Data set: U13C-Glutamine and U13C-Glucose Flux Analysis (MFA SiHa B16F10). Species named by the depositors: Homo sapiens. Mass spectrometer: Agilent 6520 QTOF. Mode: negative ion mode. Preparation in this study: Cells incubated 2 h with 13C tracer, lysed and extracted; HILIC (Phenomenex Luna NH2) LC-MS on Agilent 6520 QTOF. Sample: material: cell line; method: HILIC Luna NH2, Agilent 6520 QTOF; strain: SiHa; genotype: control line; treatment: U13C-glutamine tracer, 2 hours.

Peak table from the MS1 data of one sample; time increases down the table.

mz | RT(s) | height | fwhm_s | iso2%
256.897 | 881 | 2.9e3 | 24 | -
154.062 | 881 | 1.3e3 | 28 | -
348.889 | 882 | 1.1e3 | 35 | -
314.022 | 883 | 1.2e3 | 9 | -
522.080 | 883 | 1.2e3 | 6 | -
169.048 | 886 | 2.0e3 | 11 | -
361.190 | 886 | 1.0e3 | 70 | -
272.872 | 887 | 1.0e3 | 21 | -
274.058 | 888 | 1.1e3 | 12 | -
271.101 | 889 | 1.5e3 | 18 | -
214.926 | 890 | 1.1e3 | 4 | -
285.048 | 891 | 1.2e3 | 20 | -
289.108 | 892 | 2.1e3 | 15 | -
263.003 | 892 | 1.8e3 | 13 | -
174.059 | 892 | 1.7e3 | 29 | -
255.236 | 892 | 1.3e3 | 9 | -
441.133 | 892 | 1.2e3 | 30 | -
234.920 | 893 | 2.1e3 | 27 | -
432.264 | 893 | 1.2e3 | 24 | -
288.914 | 893 | 1.2e3 | 17 | -
247.045 | 894 | 2.3e3 | 19 | -
271.099 | 894 | 1.7e3 | 20 | -
447.273 | 894 | 1.4e3 | 34 | -
233.047 | 895 | 2.1e3 | 26 | -
253.022 | 895 | 1.9e3 | 26 | -
294.898 | 895 | 1.3e3 | 22 | -
352.857 | 895 | 1.0e3 | 31 | -
204.913 | 896 | 2.0e3 | 26 | -
433.292 | 896 | 1.7e3 | 61 | -
173.104 | 896 | 1.2e3 | 7 | -
473.286 | 897 | 1.2e3 | 78 | -
216.921 | 897 | 1.1e3 | 15 | -
286.912 | 898 | 2.0e3 | 23 | -
258.038 | 898 | 1.6e3 | 12 | -
283.267 | 898 | 1.1e3 | 9 | -
234.923 | 899 | 2.1e3 | 15 | -
289.115 | 899 | 1.4e3 | 8 | -
310.899 | 900 | 1.9e3 | 28 | -
150.936 | 900 | 1.4e3 | 40 | -
208.934 | 901 | 1.6e3 | 61 | -
196.992 | 901 | 1.5e3 | 33 | -
533.107 | 902 | 1.9e3 | 15 | -
314.027 | 902 | 1.4e3 | 19 | -
247.047 | 903 | 1.8e3 | 10 | -
511.124 | 904 | 3.1e3 | 22 | -
285.099 | 904 | 1.4e3 | 37 | -
371.245 | 904 | 1.2e3 | 18 | -
431.228 | 905 | 1.9e3 | 28 | -
167.997 | 905 | 1.8e3 | 15 | -
394.004 | 905 | 1.2e3 | 32 | -
343.211 | 907 | 2.0e3 | 21 | -
176.047 | 907 | 1.8e3 | 17 | -
331.064 | 907 | 1.7e3 | 17 | -
181.060 | 908 | 1.7e3 | 24 | -
352.041 | 908 | 1.3e3 | 15 | -
153.066 | 909 | 2.4e3 | 17 | -
680.107 | 909 | 1.8e3 | 23 | -
141.065 | 909 | 1.6e3 | 18 | -
701.087 | 909 | 1.6e3 | 25 | -
127.051 | 909 | 1.4e3 | 21 | -
254.961 | 909 | 1.3e3 | 10 | -
304.060 | 909 | 1.3e3 | 10 | -
697.078 | 909 | 1.1e3 | 20 | -
155.082 | 910 | 2.4e3 | 18 | -
145.061 | 910 | 2.2e3 | 22 | -
410.050 | 910 | 2.2e3 | 21 | -
796.227 | 910 | 1.8e3 | 19 | 31
185.057 | 910 | 1.6e3 | 20 | -
120.036 | 910 | 1.1e3 | 17 | -
367.021 | 910 | 1.1e3 | 9 | -
346.031 | 911 | 2.9e3 | 24 | -
818.208 | 911 | 1.7e3 | 16 | -
986.189 | 911 | 1.6e3 | 14 | 27
304.056 | 911 | 1.3e3 | 23 | -
262.087 | 911 | 1.2e3 | 15 | -
199.073 | 912 | 1.6e3 | 17 | -
964.210 | 912 | 1.2e3 | 11 | 58
409.054 | 912 | 9.9e2 | 15 | -
210.088 | 913 | 2.9e3 | 22 | -
345.036 | 913 | 2.8e3 | 21 | -
184.109 | 913 | 2.1e3 | 22 | -
154.027 | 913 | 2.1e3 | 19 | -
198.088 | 913 | 1.7e3 | 23 | -
349.049 | 913 | 1.3e3 | 32 | -
174.058 | 913 | 1.3e3 | 16 | -
1002.161 | 913 | 1.2e3 | 15 | -
368.015 | 913 | 1.2e3 | 31 | -
613.160 | 913 | 1.1e3 | 19 | -
197.055 | 914 | 2.2e3 | 23 | -
179.046 | 914 | 2.1e3 | 20 | -
152.534 | 914 | 1.4e3 | 14 | -
681.104 | 914 | 1.1e3 | 20 | -
216.098 | 914 | 1.0e3 | 20 | -
277.107 | 915 | 2.6e3 | 25 | -
238.080 | 915 | 2.0e3 | 22 | -
167.043 | 915 | 1.9e3 | 26 | -
488.028 | 915 | 1.6e3 | 20 | -
294.071 | 915 | 1.2e3 | 13 | -
143.105 | 915 | 1.0e3 | 24 | -
285.095 | 916 | 1.4e3 | 23 | -
